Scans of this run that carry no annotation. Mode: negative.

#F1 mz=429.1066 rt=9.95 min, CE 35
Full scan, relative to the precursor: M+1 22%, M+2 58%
Peak m/z,I(rel)
102.9561,0.020
125.8724,0.265
126.8802,0.361
303.2318,0.011
330.9952,0.008
361.1898,0.032
429.1035,1.000

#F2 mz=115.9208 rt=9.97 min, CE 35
Peak m/z,I(rel)
83.9301,0.025
99.9251,1.000
115.9199,0.911

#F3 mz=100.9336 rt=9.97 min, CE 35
Peak m/z,I(rel)
55.1804,0.856
69.3643,1.000
78.7993,0.906
84.9505,0.828

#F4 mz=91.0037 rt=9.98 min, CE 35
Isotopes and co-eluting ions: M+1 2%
Peak m/z,I(rel)
66.1938,0.986
79.1376,0.995
80.0392,1.000

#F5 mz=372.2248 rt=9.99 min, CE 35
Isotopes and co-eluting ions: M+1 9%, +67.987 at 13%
Peak m/z,I(rel)
260.2453,0.082
303.2315,0.056
304.2347,1.000
372.2218,0.323

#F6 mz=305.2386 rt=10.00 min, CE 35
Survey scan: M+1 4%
Peak m/z,I(rel)
62.0595,0.007
73.9228,0.006
83.0496,0.008
128.8775,0.007
130.9827,0.013
158.9773,0.011
172.9750,0.006
203.8782,0.006
205.1941,0.006
206.1980,0.020
207.2017,0.023
257.9605,0.007
259.2412,0.024
260.2449,0.009
261.1853,0.011
261.2485,0.114
267.0730,0.009
269.1143,0.006
277.1795,0.007
287.2273,0.009
303.2209,0.008
305.2377,1.000

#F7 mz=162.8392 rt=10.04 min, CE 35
Peak m/z,I(rel)
53.9212,0.026
84.1119,0.027
100.9328,0.032
118.0288,0.032
118.9917,0.116
162.8381,1.000

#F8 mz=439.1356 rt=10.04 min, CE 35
Peak m/z,I(rel)
90.9037,0.032
91.9115,0.072
112.9848,0.378
134.8935,0.028
148.9089,0.072
152.9951,0.025
203.9635,0.034
259.2417,0.078
303.2314,0.789
371.2184,1.000
393.1262,0.037
395.1425,0.449
439.1331,0.093

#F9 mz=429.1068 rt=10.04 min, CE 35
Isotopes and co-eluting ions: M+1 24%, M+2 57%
Peak m/z,I(rel)
102.9561,0.046
104.9284,0.036
106.9321,0.009
125.8724,0.284
126.8802,0.391
135.0303,0.014
193.0320,0.008
195.0477,0.012
287.1105,0.010
289.1254,0.011
291.1410,0.026
293.1573,0.031
295.1723,0.023
297.2424,0.012
299.1609,0.046
303.2303,0.014
315.1350,0.025
330.9963,0.013
339.1617,0.118
361.1894,0.075
383.1216,0.015
429.1034,1.000

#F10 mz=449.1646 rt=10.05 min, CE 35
Peak m/z,I(rel)
78.9584,0.054
89.9403,0.026
99.9251,0.079
100.9250,0.046
100.9328,0.157
101.9329,0.062
110.9844,0.040
114.9480,0.057
116.9276,0.028
143.0452,0.038
166.9790,0.027
167.0104,0.089
180.9946,0.053
255.2105,0.031
257.2258,0.026
281.2471,1.000
303.2309,0.025
361.1820,0.023
385.1760,0.021
404.1583,0.065
405.1712,0.317

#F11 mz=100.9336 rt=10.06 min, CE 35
Peak m/z,I(rel)
83.9301,0.422
95.1183,0.407
100.9328,1.000

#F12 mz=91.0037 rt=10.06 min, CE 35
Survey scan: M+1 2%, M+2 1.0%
Peak m/z,I(rel)
58.1423,0.873
58.5906,0.761
58.7437,1.000
73.2633,0.705

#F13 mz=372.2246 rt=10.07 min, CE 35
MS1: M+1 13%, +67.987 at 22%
Peak m/z,I(rel)
260.2453,0.110
303.2314,0.051
304.2147,0.043
304.2348,1.000
304.2556,0.021
372.2218,0.309

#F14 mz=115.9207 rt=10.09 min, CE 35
Peak m/z,I(rel)
83.9303,0.023
99.9251,1.000
115.9199,0.877

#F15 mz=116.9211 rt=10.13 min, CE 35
Peak m/z,I(rel)
99.9251,1.000
100.9252,0.108

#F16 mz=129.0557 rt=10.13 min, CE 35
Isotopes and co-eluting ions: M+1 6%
Peak m/z,I(rel)
97.9307,0.096
98.9385,1.000
113.9254,0.021
129.0551,0.052

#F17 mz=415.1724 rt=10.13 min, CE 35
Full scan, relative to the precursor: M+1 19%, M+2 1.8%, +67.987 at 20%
Peak m/z,I(rel)
112.9848,0.750
113.0963,0.020
116.9277,0.026
135.1169,0.020
179.1069,0.043
205.1589,0.045
217.1951,0.041
261.1846,0.056
279.1954,0.205
279.2314,1.000
301.1766,0.124
347.1822,0.481
347.2185,0.757
371.1425,0.162
380.1579,0.029
415.1758,0.026

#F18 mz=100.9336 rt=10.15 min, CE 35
Peak m/z,I(rel)
53.0298,0.548
55.0116,0.516
61.9235,0.597
83.9300,0.680
100.9330,1.000

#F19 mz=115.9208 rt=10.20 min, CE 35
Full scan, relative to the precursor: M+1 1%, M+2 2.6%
Peak m/z,I(rel)
99.9251,1.000
115.9199,0.914

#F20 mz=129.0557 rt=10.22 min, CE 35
Peak m/z,I(rel)
97.9307,0.085
98.9384,1.000
113.9253,0.029
129.0548,0.057

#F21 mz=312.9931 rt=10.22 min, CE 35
Peak m/z,I(rel)
91.0215,0.036
92.9192,0.035
136.9090,0.042
159.9717,0.134
183.0110,0.038
184.0144,0.033
185.0070,0.091
185.1170,0.023
213.0115,0.120
241.0064,0.145
269.0013,1.000
295.2260,0.029
312.9904,0.118

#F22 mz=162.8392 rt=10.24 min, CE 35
Peak m/z,I(rel)
94.9242,0.105
118.0287,0.118
118.9917,0.267
131.8593,0.106
162.8380,1.000

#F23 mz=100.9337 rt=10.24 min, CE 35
Peak m/z,I(rel)
50.0001,0.433
80.0528,0.461
100.9327,1.000

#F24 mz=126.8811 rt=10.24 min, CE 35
Peak m/z,I(rel)
50.0837,0.889
62.1754,0.898
64.9589,0.934
66.2667,0.867
66.2844,0.944
66.6579,0.917
67.3340,0.959
67.8919,0.919
112.9570,1.000

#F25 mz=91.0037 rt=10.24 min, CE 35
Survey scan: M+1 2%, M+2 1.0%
Peak m/z,I(rel)
50.0440,0.816
55.1363,0.967
57.7097,1.000
76.5916,0.868
86.2799,0.892

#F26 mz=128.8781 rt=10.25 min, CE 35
Peak m/z,I(rel)
97.9307,0.082
98.9385,1.000

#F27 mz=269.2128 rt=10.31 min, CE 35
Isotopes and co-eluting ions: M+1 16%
Peak m/z,I(rel)
225.2215,0.012
269.2108,1.000

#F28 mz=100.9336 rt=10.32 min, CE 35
Peak m/z,I(rel)
57.9194,0.396
76.0916,0.425
79.9351,0.482
100.9328,1.000

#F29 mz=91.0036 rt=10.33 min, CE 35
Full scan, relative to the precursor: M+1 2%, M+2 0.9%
Peak m/z,I(rel)
58.7786,0.800
59.4982,0.835
64.1060,0.905
87.7798,1.000

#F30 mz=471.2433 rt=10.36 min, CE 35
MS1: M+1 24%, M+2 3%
Peak m/z,I(rel)
96.9594,0.289
471.2398,1.000

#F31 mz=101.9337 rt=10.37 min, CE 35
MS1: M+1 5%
Peak m/z,I(rel)
50.3616,0.738
54.0788,0.816
54.3907,0.817
60.6452,0.876
69.7397,0.911
79.9483,0.811
84.9328,0.829
86.6810,0.772
88.6819,0.870
95.1409,1.000

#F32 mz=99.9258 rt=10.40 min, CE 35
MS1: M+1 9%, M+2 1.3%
Peak m/z,I(rel)
51.6927,0.069
55.6140,0.072
57.1696,0.080
66.2004,0.072
66.3096,0.072
78.1813,0.081
91.4834,0.076
91.7555,0.078
99.9251,1.000

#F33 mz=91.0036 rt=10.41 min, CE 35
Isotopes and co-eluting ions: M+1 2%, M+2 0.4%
Peak m/z,I(rel)
51.1830,1.000
51.6240,0.855
53.0282,0.807
62.9444,0.984

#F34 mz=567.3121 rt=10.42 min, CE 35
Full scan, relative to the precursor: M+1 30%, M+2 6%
Peak m/z,I(rel)
100.9330,1.000
130.9434,0.578

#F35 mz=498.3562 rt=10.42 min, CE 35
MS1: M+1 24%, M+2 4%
Peak m/z,I(rel)
61.9878,1.000
79.9566,0.056
96.9594,0.025
100.9328,0.096
130.9434,0.035
140.0109,0.021
196.0367,0.037
203.1791,0.036
214.0475,0.065
257.2262,0.141
301.2158,0.703
309.2785,0.056
418.3025,0.031

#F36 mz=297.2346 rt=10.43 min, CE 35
Peak m/z,I(rel)
170.0030,0.023
171.1015,0.030
172.1049,0.044
173.1065,0.045
183.0110,1.000
184.0188,0.188
197.0264,0.049
198.0345,0.028
279.2221,0.222
297.2308,0.436

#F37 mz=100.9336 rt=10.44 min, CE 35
Peak m/z,I(rel)
50.4690,0.408
61.6010,0.449
68.7832,0.423
76.5354,0.404
83.5274,0.465
91.5300,0.404
100.9327,1.000

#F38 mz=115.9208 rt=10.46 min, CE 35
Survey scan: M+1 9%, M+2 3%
Peak m/z,I(rel)
99.9251,1.000
115.9199,0.889

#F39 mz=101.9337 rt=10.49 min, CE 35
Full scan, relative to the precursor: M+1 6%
Peak m/z,I(rel)
66.6240,0.911
70.6426,1.000
75.9744,0.960
77.1105,0.846
87.5289,0.945
96.3272,0.870

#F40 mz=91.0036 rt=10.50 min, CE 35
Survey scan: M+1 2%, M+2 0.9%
Peak m/z,I(rel)
54.1838,0.993
58.8767,0.954
67.5980,0.988
67.6523,0.868
81.0200,1.000
87.5993,0.829

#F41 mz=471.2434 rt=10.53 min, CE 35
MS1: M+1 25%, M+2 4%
Peak m/z,I(rel)
96.9594,0.296
471.2397,1.000

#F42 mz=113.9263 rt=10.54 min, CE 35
Peak m/z,I(rel)
51.7532,0.059
58.5890,0.058
65.6793,0.055
95.3116,0.064
96.8608,0.057
97.9307,0.950
113.9255,1.000

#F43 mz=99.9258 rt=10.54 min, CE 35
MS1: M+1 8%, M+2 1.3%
Peak m/z,I(rel)
51.2182,0.079
58.0759,0.076
62.3652,0.068
82.4355,0.067
99.9251,1.000

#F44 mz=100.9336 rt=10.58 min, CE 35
Peak m/z,I(rel)
64.1674,0.290
92.5045,0.226
100.9328,1.000

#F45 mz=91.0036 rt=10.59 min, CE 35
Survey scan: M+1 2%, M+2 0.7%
Peak m/z,I(rel)
55.0850,0.905
82.5686,0.974
88.0127,1.000

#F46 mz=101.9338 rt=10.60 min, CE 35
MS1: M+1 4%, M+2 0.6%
Peak m/z,I(rel)
52.6295,0.834
59.4746,0.798
67.4211,0.782
73.1826,1.000
73.3972,0.770
81.3203,0.745
93.0240,0.832
94.2614,0.879
98.6260,0.847

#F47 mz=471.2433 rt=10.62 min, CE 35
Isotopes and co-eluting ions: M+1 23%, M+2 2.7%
Peak m/z,I(rel)
96.9594,0.286
471.2398,1.000

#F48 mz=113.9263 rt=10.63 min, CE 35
Peak m/z,I(rel)
97.9307,1.000
99.9271,0.056
113.9255,0.933

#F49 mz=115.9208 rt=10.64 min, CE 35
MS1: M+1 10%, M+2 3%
Peak m/z,I(rel)
99.9251,1.000
115.9199,0.874

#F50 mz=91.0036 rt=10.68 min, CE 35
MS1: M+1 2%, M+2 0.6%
Peak m/z,I(rel)
53.5745,1.000
55.0600,0.703
58.3771,0.671
60.2903,0.762
67.1928,0.748
81.9958,0.783

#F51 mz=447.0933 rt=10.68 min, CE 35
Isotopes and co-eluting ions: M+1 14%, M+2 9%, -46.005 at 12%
Peak m/z,I(rel)
94.9963,0.221
96.9920,0.383
98.9878,0.037
105.0171,0.296
107.0127,0.064
115.0013,0.040
133.0118,0.184
135.0074,0.084
152.9835,0.058
153.0179,0.042
155.0136,0.406
173.0241,0.150
175.0197,0.276
201.0187,0.034
211.0053,0.077
231.0113,0.126
279.2319,0.035
309.0391,0.172
311.0349,0.240
311.1665,0.038
329.0452,1.000
401.0845,0.464

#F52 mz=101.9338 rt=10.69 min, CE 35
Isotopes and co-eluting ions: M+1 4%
Peak m/z,I(rel)
52.0865,1.000

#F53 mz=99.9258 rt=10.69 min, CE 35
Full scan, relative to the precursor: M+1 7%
Peak m/z,I(rel)
53.5839,0.076
57.8299,0.078
66.6153,0.076
75.8058,0.086
76.6223,0.091
79.0930,0.073
80.5588,0.076
99.9252,1.000

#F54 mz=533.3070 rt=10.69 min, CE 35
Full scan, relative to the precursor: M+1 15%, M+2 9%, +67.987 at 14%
Peak m/z,I(rel)
78.9584,0.178
140.0109,0.123
196.0369,0.190
197.0406,0.051
267.2681,0.053
268.2714,0.126
404.2634,0.032
464.3125,0.046
465.3156,1.000
533.3029,0.044

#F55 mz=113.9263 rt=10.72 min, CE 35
Peak m/z,I(rel)
60.6353,0.050
61.8566,0.050
63.9100,0.051
67.2948,0.052
70.7308,0.051
80.1372,0.061
97.9306,1.000
104.2291,0.049
113.9255,0.941

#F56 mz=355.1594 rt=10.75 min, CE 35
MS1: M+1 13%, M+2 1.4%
Peak m/z,I(rel)
84.9380,0.182
99.9251,0.121
100.9329,0.220
116.9277,0.904
225.2213,0.019
293.1563,0.043
311.1667,0.102
355.1564,1.000

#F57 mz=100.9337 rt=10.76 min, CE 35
Peak m/z,I(rel)
52.9954,0.225
88.0046,0.282
100.9328,1.000

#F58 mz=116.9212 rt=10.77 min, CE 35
Peak m/z,I(rel)
99.9251,1.000
100.9252,0.161
116.9206,0.146

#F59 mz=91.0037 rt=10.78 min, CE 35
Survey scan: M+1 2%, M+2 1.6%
Peak m/z,I(rel)
51.4336,0.822
56.4545,0.833
68.9947,0.880
75.2791,0.958
89.3254,1.000

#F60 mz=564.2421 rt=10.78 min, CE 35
Peak m/z,I(rel)
78.9584,0.059
152.9949,0.022
163.8963,0.020
242.0787,0.023
279.2315,1.000
504.3071,0.414
528.2163,0.022
564.2372,0.120

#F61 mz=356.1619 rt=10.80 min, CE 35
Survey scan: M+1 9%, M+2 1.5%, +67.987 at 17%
Peak m/z,I(rel)
83.9301,0.014
84.9381,0.129
85.9382,0.071
97.8725,0.013
99.9251,0.354
100.9251,0.055
100.9329,0.146
101.9331,0.085
116.9277,0.636
117.9278,0.394
245.8266,0.013
275.8929,0.015
294.1593,0.046
312.1688,0.086
347.8303,0.013
356.1584,1.000

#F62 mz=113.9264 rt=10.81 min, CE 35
Peak m/z,I(rel)
56.3996,0.045
59.2329,0.039
60.3139,0.046
61.5839,0.038
61.8785,0.038
63.2106,0.040
91.2653,0.039
91.5375,0.048
97.9307,1.000
113.9255,0.947

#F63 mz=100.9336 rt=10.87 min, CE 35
Peak m/z,I(rel)
51.0384,0.534
66.9367,0.589
80.9550,0.544
100.9327,1.000

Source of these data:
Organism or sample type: Homo sapiens
Acquired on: Thermo Fusion Tribrid Orbitrap
Material: colon biopsy
Treatment: none (non-IBD control)
Clinical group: non-IBD control
Sample: chromatography: Reversed phase; ACQUITY UPLC CSH C18 (100 x 1 mm, 1.7 um); factor: Control; sample source: Biopsy
Study: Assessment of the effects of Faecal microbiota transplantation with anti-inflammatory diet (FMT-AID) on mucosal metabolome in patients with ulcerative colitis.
